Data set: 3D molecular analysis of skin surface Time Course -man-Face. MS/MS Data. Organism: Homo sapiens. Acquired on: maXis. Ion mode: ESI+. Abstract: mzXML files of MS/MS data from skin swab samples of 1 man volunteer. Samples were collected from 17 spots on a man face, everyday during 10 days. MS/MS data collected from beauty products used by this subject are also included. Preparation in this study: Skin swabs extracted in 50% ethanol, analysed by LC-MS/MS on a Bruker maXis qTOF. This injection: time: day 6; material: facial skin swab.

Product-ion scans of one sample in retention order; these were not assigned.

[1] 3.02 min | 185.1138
ProductMz            Relative intensity %
185.1166             100
163.1240             25
143.9657             24
144.9440             23
159.9656             22
92.0176              18
159.0645             18
125.9814             16
98.9598              14

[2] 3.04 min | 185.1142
ProductMz            Relative intensity %
185.1172             100
112.9574             19
136.1185             18
127.0985             18
160.0726             17
96.0784              16
145.0998             15
169.0746             14
183.1033             14
141.9572             14
165.0896             13
163.1162             12

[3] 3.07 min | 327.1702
ProductMz            Relative intensity %
238.2854             100
164.0734             96
230.1077             91
259.1185             89
202.0792             88
208.0944             88
250.1252             88
166.0859             86
113.0568             81
169.0824             81
177.1183             81
287.2016             81
307.1152             81
144.0717             79
296.1410             79
305.1651             79
219.1138             75
285.2621             75
325.1654             75
287.1510             74
155.9174             72
182.0525             72

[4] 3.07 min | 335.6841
ProductMz            Relative intensity %
144.0707             100
130.0640             98
250.1473             97
303.1484             91
159.0670             88
135.0686             82
175.0925             78
121.0992             77
161.0562             77
163.0197             74
266.9562             72
145.0231             71
261.8300             71
267.1578             71
138.0386             69
221.1395             68
298.8323             68
333.1174             66
305.1755             65
279.1104             63
317.1079             63
135.9490             62

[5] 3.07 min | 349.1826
ProductMz            Relative intensity %
305.1528             100
280.1788             78
326.1450             76
235.1315             74
161.0992             72
203.1444             69
205.1236             68
338.1840             68
259.1109             66
129.9891             65
265.0896             64
309.0226             64
286.2142             62
157.0502             61
335.1602             61
243.1396             58
166.0859             57
219.1196             57
310.0976             57
144.0850             53
318.1660             53
191.1199             51

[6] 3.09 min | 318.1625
ProductMz            Relative intensity %
318.1633             100
316.1411             9
166.0860             6
214.1369             6
297.0699             5
122.0649             5
291.9432             5
239.1557             5
133.0867             5
159.0670             5
170.0569             5
177.1127             5
281.1458             4
227.1375             4
117.0532             4
124.0807             4
211.0377             4
217.1150             4
305.1582             4
299.1902             4
215.0933             4
223.2786             4

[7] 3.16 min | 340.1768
ProductMz            Relative intensity %
340.1780             100
338.1632             9
338.6697             5
241.0646             5
132.0805             4
312.1372             3
243.1178             3
155.0908             3
210.1220             3
188.1033             3
166.1013             3
197.1191             3
217.0973             3
317.2000             3
299.1591             3
307.7573             3
199.1193             3
215.9727             3
200.0866             3
263.1423             3
284.1806             2
329.2003             2

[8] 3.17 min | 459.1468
ProductMz            Relative intensity %
241.0705             100
457.2312             42
242.0735             13
239.0849             9
229.1305             7
373.0215             7
415.2089             7
449.4803             7
456.2226             6
456.9544             6
272.1451             6
287.1495             6
457.5588             6
181.0447             5
366.1954             5
434.2066             5
120.0829             5
239.1310             5
421.2654             5
316.1799             5
230.1167             5
220.0929             5

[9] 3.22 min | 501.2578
ProductMz            Relative intensity %
501.2574             100
498.2257             14
327.1994             10
490.2474             9
499.4446             9
499.6034             9
89.0614              8
499.3022             8
497.2719             8
468.7641             8
384.2137             8
422.9341             7
446.2668             7
499.1222             7
491.2674             7
490.7673             7
498.7520             7
221.1396             7
288.7994             7
119.0492             6
166.0552             6
337.0907             6

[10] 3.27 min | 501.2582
ProductMz            Relative intensity %
501.2588             100
133.0863             6
498.7606             5
490.2681             5
195.1275             5
490.7722             4
459.2853             3
499.5890             3
129.0982             3
327.1736             2
331.1793             2
265.9331             2
393.2023             2
478.2360             2
371.2271             2
477.7530             2
210.1195             2
287.1495             2
153.0554             2
413.5039             2
272.1750             2
364.1953             2

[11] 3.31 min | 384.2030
ProductMz            Relative intensity %
384.2043             100
382.1904             29
382.6869             20
199.1286             16
361.8402             15
382.1099             14
381.6782             14
160.1306             13
239.1558             13
206.1197             12
157.0852             12
327.1131             11
133.0821             10
263.1393             10
338.1622             10
173.1360             10
321.2112             10
265.1675             9
301.2146             9
323.2513             9
199.0970             9
382.2435             9

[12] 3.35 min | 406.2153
ProductMz            Relative intensity %
406.2170             100
404.1986             25
197.1108             15
404.7084             13
391.8546             10
144.0787             10
403.1876             9
259.0806             9
385.8611             8
155.1038             8
219.1197             8
188.1039             8
404.6556             7
264.1411             7
102.0645             7
106.9453             7
307.9495             7
403.8592             7
286.1840             7
395.2294             7
133.0893             6
403.2155             6

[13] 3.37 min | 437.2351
ProductMz            Relative intensity %
437.2372             100
274.1372             63
252.1215             56
391.1972             44
392.2095             44
209.1310             43
263.1458             41
393.2074             39
414.4148             39
213.0404             38
129.1102             38
262.1523             37
210.0126             36
100.0498             35
232.1351             35
349.1880             35
199.0896             34
241.1205             34
186.0867             33
241.0742             33
375.1909             32
177.0469             32

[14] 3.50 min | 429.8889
ProductMz            Relative intensity %
429.8873             100
428.2154             14
427.8833             13
243.1169             5
295.1486             5
207.0608             5
235.1377             5
427.2083             4
261.1253             4
145.0207             4
171.0681             4
349.1844             4
404.2073             4
173.1386             4
258.1460             4
301.0487             4
273.0324             3
300.1653             3
426.3587             3
382.1798             3
393.2033             3
217.1092             3

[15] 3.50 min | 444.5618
ProductMz            Relative intensity %
427.8847             100
338.1951             95
216.0986             94
426.7080             83
154.0838             79
442.7588             79
442.8854             79
378.2485             78
231.0537             76
410.2076             76
375.1943             75
243.1210             73
360.1838             73
442.2242             73
277.1157             71
393.1868             70
239.1465             68
438.2519             68
396.1609             67
441.7500             67

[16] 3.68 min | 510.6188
ProductMz            Relative intensity %
507.9125             100
177.1112             94
508.5771             94
349.1835             85
217.1027             76
481.2624             72
509.0216             66
112.1170             65
309.1590             64
358.2108             64
459.2762             64
476.8000             63
243.1333             62
483.7876             61
437.2245             60
233.0744             59
488.7910             59
91.0464              58
508.2519             58
510.6125             58
419.2272             57
470.2344             57

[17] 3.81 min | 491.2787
ProductMz            Relative intensity %
491.2837             100
471.7460             11
489.5394             11
478.4748             10
133.0883             9
488.7823             9
263.1377             8
468.5570             8
220.9353             8
451.2924             8
393.1360             7
138.9427             7
298.2201             7
381.1415             7
227.1135             7
376.8639             7
140.0664             7
450.2571             7
473.2301             7
264.7073             6
311.1921             6
327.2209             6

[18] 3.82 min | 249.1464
ProductMz            Relative intensity %
249.1455             100
226.1038             49
233.1580             38
122.0670             34
218.0691             34
244.2705             27
121.1014             25
134.1034             24
247.1227             22
230.1741             21
247.1657             11

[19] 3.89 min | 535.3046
ProductMz            Relative intensity %
535.3110             100
510.0277             31
525.6664             27
429.1121             26
283.1615             23
521.0041             23
532.6713             23
207.0664             22
533.2974             22
411.2237             21
519.2610             21
119.0513             20
269.1294             19
278.1534             19
130.0549             19
221.1452             19
232.0984             18
145.0997             18
206.1195             17
429.1615             16
426.7693             15
426.2104             15

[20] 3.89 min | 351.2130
ProductMz            Relative intensity %
351.2147             100
349.1957             38
268.1638             25
162.0604             22
215.0814             20
237.0764             20
294.1610             20
131.0874             20
236.7792             20
239.0950             20
307.1639             19
324.6802             19
191.1322             18
191.0304             17
129.0716             17
153.0921             16
333.2081             16
349.1602             16
153.0551             16
295.1347             15
185.1320             15
237.1162             15

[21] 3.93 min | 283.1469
ProductMz            Relative intensity %
281.1761             100
222.1169             86
141.1329             71
145.9231             71
117.0939             70
243.2353             70
281.1287             70
264.1794             68
175.1555             64
265.2480             61
208.2134             58
247.2280             56
155.0708             55
186.9235             51
227.1822             51
105.0436             50
133.1003             44
235.1190             41
195.8105             27
198.2214             24
171.1381             21

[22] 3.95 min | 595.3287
ProductMz            Relative intensity %
532.8041             100
151.1160             95
155.0783             93
387.1562             91
323.8629             89
205.0976             88
203.8170             82
281.0886             80
186.0809             77
207.1006             77
548.3380             77
335.0797             75
190.0824             73
407.1932             73
593.7738             73
297.9449             70
365.1826             70
536.3059             70
312.1404             68
189.1040             64
299.1003             64
527.1866             62

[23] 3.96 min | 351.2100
ProductMz            Relative intensity %
351.2145             100
349.1893             12
163.0753             9
199.1050             9
349.1227             9
190.9587             8
229.0850             8
237.1160             8
207.0089             8
349.1562             8
239.0907             7
333.1733             7
114.0025             7
271.2098             7
205.1090             7
109.0591             7
241.1973             7
79.9137              7
103.0702             7
230.8749             6
269.9101             6
300.2096             6

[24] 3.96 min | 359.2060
ProductMz            Relative intensity %
359.2026             100
130.0752             39
298.1544             38
163.0728             35
269.1553             34
267.1412             31
175.0870             28
137.0557             28
196.0473             28
314.2572             28
184.0772             27
97.0013              26
344.1721             24
357.1790             24
295.1960             23
237.8460             22
299.0934             22
253.1051             20
336.1625             20
151.8239             19
322.2101             16
159.0642             14

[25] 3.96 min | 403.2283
ProductMz            Relative intensity %
403.2300             100
336.1115             48
138.0244             40
151.1160             37
159.0918             37
133.0842             36
199.1106             36
358.1840             35
110.1071             33
171.1433             32
179.0836             30
217.1469             30
123.0783             30
387.2071             29
401.2111             28
358.2216             28
217.1059             26
291.1883             26
212.0534             26
342.2510             26
307.1880             25
186.9453             24

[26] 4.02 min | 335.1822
ProductMz            Relative intensity %
335.1819             100
226.1069             32
287.0095             30
319.1421             30
333.2138             28
183.9750             27
225.1086             26
325.1182             26
177.0786             23
275.0389             22
317.1222             22
329.3161             20
333.2647             18
333.1884             10
149.0972             8
311.9335             7
212.0886             4

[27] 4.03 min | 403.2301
ProductMz            Relative intensity %
403.2349             100
319.1490             17
228.2456             17
293.2129             16
125.0982             14
127.1389             14
306.2264             14
160.1381             13
388.1990             13
385.2245             13
401.3521             13
349.2124             13
227.1284             12
228.1284             12
190.9122             12
226.1576             11
383.3244             11
125.0581             10
387.2115             10
388.2696             10
217.1003             10
338.2498             9

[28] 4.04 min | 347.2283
ProductMz            Relative intensity %
345.1886             100
183.1470             57
299.2073             52
329.1281             50
311.1710             48
181.0709             43
211.1128             43
138.8418             40
121.1014             38
217.0328             38
321.1004             38
192.2207             37
345.1591             37
213.1535             34
247.1563             34
251.1555             34
305.1755             34
267.0764             31
278.2133             31
273.0060             30
308.2673             30
149.1214             29

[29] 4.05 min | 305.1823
ProductMz            Relative intensity %
245.1497             100
287.1034             40
305.1843             40
191.0578             35
281.0386             35
246.1501             33
231.1683             32
137.0627             31
283.0809             29
109.0009             29
286.1700             29
303.1792             28
303.1550             26
238.0701             26
239.0661             26
262.0874             24
249.1155             21
141.0171             20
169.0434             19
238.0978             10
226.1903             10

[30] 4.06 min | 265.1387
ProductMz            Relative intensity %
120.0479             100
98.0963              91
99.0507              91
222.1763             91
131.0827             82
159.1145             80
263.1282             80
187.1456             76
227.1522             76
145.1037             73
245.1046             73
221.9420             71
167.0670             69
152.0668             67
263.0355             62
145.0684             56
105.0702             51
167.0361             45

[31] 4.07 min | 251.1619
ProductMz            Relative intensity %
251.1610             100
249.1469             47
233.1563             9
179.1263             8
185.0779             6
111.0825             6
76.8985              6
190.1182             6
249.1880             6
142.1753             5
217.1940             5
203.2351             5
209.1192             5
156.8033             5
175.1530             4
151.1503             4
152.9345             4
154.8554             4
233.1336             4
122.0516             4
143.1023             4
234.1466             4

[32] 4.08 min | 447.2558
ProductMz            Relative intensity %
447.2546             100
445.2075             40
91.9450              29
300.1720             27
250.1534             22
291.1994             22
123.0916             22
225.0813             21
261.0447             21
445.0731             20
104.0526             20
247.9830             20
275.1542             19
432.2222             19
257.1363             17
310.0309             17
292.2083             17
442.4736             17
382.2496             17
390.1935             17
445.2789             17
233.0880             16

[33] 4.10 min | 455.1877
ProductMz            Relative intensity %
455.1887             100
251.1617             4
252.1152             4
123.0430             3
359.9643             3
452.6757             3
282.8032             3
370.8757             3
399.2444             3
321.1216             3
372.1685             3
413.2543             3
453.2899             3
372.3298             3
395.1984             2
363.3708             2
453.2448             2
296.9221             2
328.1357             2
425.9309             2
389.0934             2
442.1261             2

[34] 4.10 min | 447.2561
ProductMz            Relative intensity %
447.2545             100
445.2704             32
131.0896             27
333.6641             24
433.1909             24
445.2429             22
309.1833             21
264.1893             20
142.9357             19
261.1089             19
98.9478              19
141.0455             18
245.1483             17
251.1649             17
275.1608             17
429.2439             17
117.0682             16
209.8508             16
431.0230             16
389.2269             16
234.0643             15
391.2045             15

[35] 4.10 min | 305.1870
ProductMz            Relative intensity %
245.1523             100
159.8082             21
303.1620             21
220.0721             21
219.0753             20
132.9649             19
163.1263             18
247.1530             17
246.1504             17
158.0393             15
264.1246             15
245.2107             13
208.1331             8

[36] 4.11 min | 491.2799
ProductMz            Relative intensity %
491.2746             100
489.2408             64
273.1176             43
279.1567             43
187.1114             42
122.0669             40
444.8841             38
471.2445             38
201.9093             37
471.1668             37
187.0760             34
470.3031             34
133.0636             32
334.2570             32
363.1698             32
464.2670             31
387.2034             30
488.3376             30
488.7247             29
325.1968             28
309.1168             27
178.9985             27

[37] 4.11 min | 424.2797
ProductMz            Relative intensity %
183.0957             100
422.2053             93
424.2811             93
237.1167             89
294.2531             85
413.0256             85
153.0994             82
142.0590             80
350.8208             78
421.7310             76
363.2191             75
404.2109             75
251.1649             71
417.2105             69
421.6861             69
123.0452             67
401.2114             65
421.2505             65
388.1988             64
321.1537             55
237.8124             53
307.1185             53

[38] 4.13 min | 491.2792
ProductMz            Relative intensity %
491.2794             100
489.7638             28
476.2655             25
122.0274             24
257.1140             21
365.1905             19
427.8432             19
112.0538             18
396.0615             18
488.2498             18
489.2310             18
169.0771             18
265.1413             18
146.0579             18
485.2419             17
199.0864             16
405.1960             16
403.4951             15
407.1333             15
489.1738             15
140.0993             15
368.7745             15

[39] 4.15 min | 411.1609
ProductMz            Relative intensity %
411.1614             100
235.0307             20
261.8718             19
197.0763             17
104.9438             16
335.1310             16
324.1247             15
409.1841             14
409.2300             13
314.7412             11
237.0948             10
318.2323             10
371.1634             10
409.2668             10
171.0732             10
299.1660             10
340.2073             9
346.1767             8
365.9174             8
409.1157             7
214.7635             5
395.2699             5

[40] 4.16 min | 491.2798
ProductMz            Relative intensity %
491.2766             100
358.0187             27
151.0794             23
269.0087             23
163.0832             22
489.2498             21
291.1615             21
477.5695             21
169.0824             18
195.0873             18
283.1348             18
405.2041             18
302.2134             18
437.2477             18
489.2091             18
196.8370             17
169.0047             16
361.1815             16
488.3291             16
218.0132             15
274.1417             15
181.9880             14

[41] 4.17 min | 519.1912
ProductMz            Relative intensity %
519.1897             100
498.4793             29
238.0795             25
89.0332              24
203.0762             23
431.1471             21
387.2466             20
300.8965             20
458.2060             19
487.2432             19
516.0324             19
149.0727             19
221.1038             18
251.0829             18
331.1205             18
449.2608             18
498.2216             18
499.3284             18
133.0866             17
417.2309             17
433.2283             17
236.1579             17

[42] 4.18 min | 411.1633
ProductMz            Relative intensity %
411.1580             100
205.0978             25
378.1399             25
123.0674             23
233.1640             22
409.1881             22
396.2556             22
329.3230             21
274.1482             20
223.1357             20
227.1164             20
409.2806             19
142.9381             19
333.2426             18
352.2053             15
189.1589             15
354.2476             14
409.2404             12
258.8978             11
349.1639             10
298.2028             8

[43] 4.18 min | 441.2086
ProductMz            Relative intensity %
441.2044             100
417.1130             19
151.0696             17
438.2553             16
157.1150             16
329.2039             16
419.2294             14
128.1102             13
110.9693             13
376.9024             13
187.0325             12
227.1224             11
408.2586             11
251.0703             11
397.2507             11
439.1474             10
187.1251             10
438.2845             10
325.2256             9
439.2349             9
399.1650             8
144.0587             7

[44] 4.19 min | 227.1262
ProductMz            Relative intensity %
227.1237             100
208.1677             16
154.0713             14
167.1804             14
165.1024             13
95.0647              11
117.9550             10
169.1781             10
109.0966             10
211.1706             10
147.9062             10
149.1384             10
165.1254             9
209.1854             9
147.1158             9
146.9227             9
99.0568              8
125.0915             8
145.8175             8
127.1075             3
218.0749             3

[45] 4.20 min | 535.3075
ProductMz            Relative intensity %
535.3062             100
291.0698             33
380.6676             29
239.0725             26
210.1047             23
377.0609             23
526.2097             22
363.1169             21
169.1108             21
165.0589             19
235.1192             19
209.0674             19
214.1193             18
301.1591             18
405.2001             18
289.1409             18
362.2035             18
369.0116             17
533.2596             17
495.1080             17
397.1238             16
478.1395             16

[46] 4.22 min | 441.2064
ProductMz            Relative intensity %
441.2062             100
327.0445             24
294.0997             23
320.3341             22
351.1342             22
154.1257             22
396.3430             22
105.0070             20
384.1315             20
357.1870             19
439.2144             19
343.2095             18
159.1925             17
261.1573             17
422.2588             17
400.6816             16
425.2907             16
179.0572             15
378.9958             15
425.8983             15
377.1576             15
378.2987             12

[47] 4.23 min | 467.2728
ProductMz            Relative intensity %
467.2677             100
130.0481             42
121.0390             41
245.1579             38
337.1855             38
207.1352             35
214.0815             35
244.1617             34
276.1509             34
299.2005             32
284.7917             31
315.8014             30
323.0793             29
139.1116             27
195.1624             27
452.1977             27
446.3255             26
414.2808             25
307.1920             22
448.3039             20
411.2198             17
241.1265             13

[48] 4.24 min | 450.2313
ProductMz            Relative intensity %
433.2021             100
447.3003             82
317.8102             44
436.2124             44
303.9461             36
199.0745             32
236.0725             32
136.0721             31
140.0217             31
111.0435             29
228.9198             26
391.2129             26
434.2112             26
127.0694             24
421.8134             24
414.2892             24
151.0747             23
383.9641             23
211.1448             22
212.0741             22
431.2591             22
435.2159             22

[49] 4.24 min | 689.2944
ProductMz            Relative intensity %
689.2905             100
587.0577             28
228.0925             25
678.3735             22
631.8258             20
473.1135             19
215.0992             19
401.0963             17
483.1272             17
492.9761             17
539.1268             16
200.0051             16
627.4410             16
415.0673             15
191.0334             15
686.2549             15
687.7887             15
487.2569             14
490.1212             14
645.3752             13
602.8983             12
687.4495             12

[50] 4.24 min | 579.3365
ProductMz            Relative intensity %
579.3384             100
405.2113             29
142.0544             25
514.6188             24
577.3288             22
170.0869             21
245.1705             21
195.0235             19
299.1628             19
332.0995             18
140.0829             18
301.1628             18
188.1013             17
167.0673             17
400.1642             17
493.2767             16
183.0987             16
251.0769             16
278.1836             16
303.1971             15
490.7426             15
496.7971             15

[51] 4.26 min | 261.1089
ProductMz            Relative intensity %
261.1124             100
218.9106             25
197.1192             21
205.1265             21
177.1608             19
149.0535             18
245.1611             16
208.1362             15
246.1656             14
214.2156             13
137.0536             7

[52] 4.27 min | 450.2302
ProductMz            Relative intensity %
433.2072             100
450.2254             30
249.9806             23
407.1177             23
360.1196             21
442.7169             21
236.0511             19
111.0436             18
372.2573             18
234.0829             17
260.9228             17
434.2185             17
435.1945             17
447.3006             17
155.0691             16
122.0275             15
142.0948             15
434.1779             15
175.0320             14
205.0097             14
448.2957             14
129.0469             14

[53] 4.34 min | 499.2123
ProductMz            Relative intensity %
499.2172             100
370.4159             20
275.1740             18
227.1283             16
267.0438             15
120.0021             15
346.0876             15
173.0835             15
495.9274             15
497.2624             14
187.0570             13
496.3131             13
132.0485             13
341.2432             13
430.8991             12
307.1778             12
367.1709             12
151.0769             11
496.2547             11
279.1667             11
481.2517             11
229.0641             10

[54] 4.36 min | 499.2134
ProductMz            Relative intensity %
499.2181             100
469.2592             38
497.2301             36
381.1335             35
137.0581             31
151.1136             31
153.0600             31
227.0293             30
274.3327             29
166.0961             27
178.0942             26
453.1501             25
480.3351             25
227.0593             24
457.1074             22
496.3041             22
304.1921             22
457.2520             22
324.2643             21
431.2916             21
406.1258             20
417.1088             20

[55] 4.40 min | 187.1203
ProductMz            Relative intensity %
187.1212             100
141.0925             31
167.0647             24
128.0946             22
185.1160             22
91.9890              20
153.0873             20
183.1068             17
114.8714             17
144.0015             17
163.1113             17
185.2135             17
127.0919             16
159.0846             16
115.0507             15
95.0872              14
129.0334             14
127.9865             13
142.0900             13
116.9327             10
121.9638             10
179.9319             8

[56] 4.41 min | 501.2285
ProductMz            Relative intensity %
501.2249             100
321.1827             19
478.2792             18
437.2398             18
295.1590             17
118.0697             16
468.2300             15
386.2802             15
498.1822             15
481.5711             14
499.2421             14
176.1133             13
492.0001             13
499.1893             13
200.0558             12
308.1103             12
335.0840             12
368.8896             12
436.5201             12
499.3087             12
225.0905             11
456.3254             11

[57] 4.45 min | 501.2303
ProductMz            Relative intensity %
501.2308             100
300.1861             10
145.0974             10
408.3836             9
139.0742             7
161.0967             7
341.2766             7
213.0781             7
433.1293             7
350.1207             7
107.0771             6
455.3777             6
387.9719             6
98.9756              6
313.1439             6
335.2515             6
365.0197             6
462.2884             6
291.0734             5
150.0636             5
463.1489             5
426.0711             5

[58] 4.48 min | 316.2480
ProductMz            Relative intensity %
316.2449             100
237.1409             20
271.1545             15
109.0675             14
257.1620             14
144.1018             12
227.1375             12
253.1530             12
239.1527             12
283.2086             12
257.2067             12
277.2084             11
78.0214              9
251.1714             9
155.1132             7
231.8409             6
304.3487             6

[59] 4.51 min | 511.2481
ProductMz            Relative intensity %
511.2499             100
452.4983             52
369.6849             49
416.9019             39
450.1474             39
410.7196             38
236.9356             37
491.9247             32
271.2069             32
508.2517             31
509.2777             31
111.0406             30
151.0795             30
237.1071             30
295.1759             30
296.1718             30
250.1882             29
268.0988             29
491.2716             28
493.1792             28
418.2725             27
509.3181             27

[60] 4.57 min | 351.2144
ProductMz            Relative intensity %
351.2145             100
239.1743             60
349.3503             48
247.1377             47
221.1099             46
283.1651             46
344.0139             44
238.8696             43
333.1739             43
236.1337             41
271.1677             40
291.2296             40
349.1862             37
227.0716             36
278.2632             36
253.1404             35
239.0912             32
293.2574             30
296.2233             30
327.1598             30
284.1640             25
295.1931             25

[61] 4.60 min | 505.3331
ProductMz            Relative intensity %
505.3381             100
287.1578             15
187.0517             14
465.1126             12
240.1910             11
484.2125             10
279.8092             10
227.1255             10
341.1773             10
503.2848             10
494.4397             10
417.2393             9
435.1736             9
352.2279             9
471.0808             9
503.3394             9
291.1650             9
347.0439             9
442.2144             9
136.9511             8
387.1881             8
193.0771             8

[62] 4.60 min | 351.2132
ProductMz            Relative intensity %
351.2167             100
242.0608             40
183.1040             31
333.6572             30
349.1899             30
295.1451             29
274.9894             27
329.1752             27
333.7080             27
241.0646             25
290.1436             25
241.1019             21
291.1955             20
263.1360             19
291.1514             19
203.7747             16
306.8468             14
207.0264             12
328.6879             12
342.1338             4

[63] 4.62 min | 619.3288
ProductMz            Relative intensity %
619.3271             100
617.0496             43
357.1984             41
303.9322             40
511.8276             34
211.0117             33
299.1902             30
394.0245             28
458.2788             28
578.2562             28
186.0541             26
112.0855             26
455.1228             26
565.9268             26
547.3326             25
229.0643             23
327.1273             22
348.3614             22
413.2809             22
535.3531             22
295.2033             22
398.8592             22
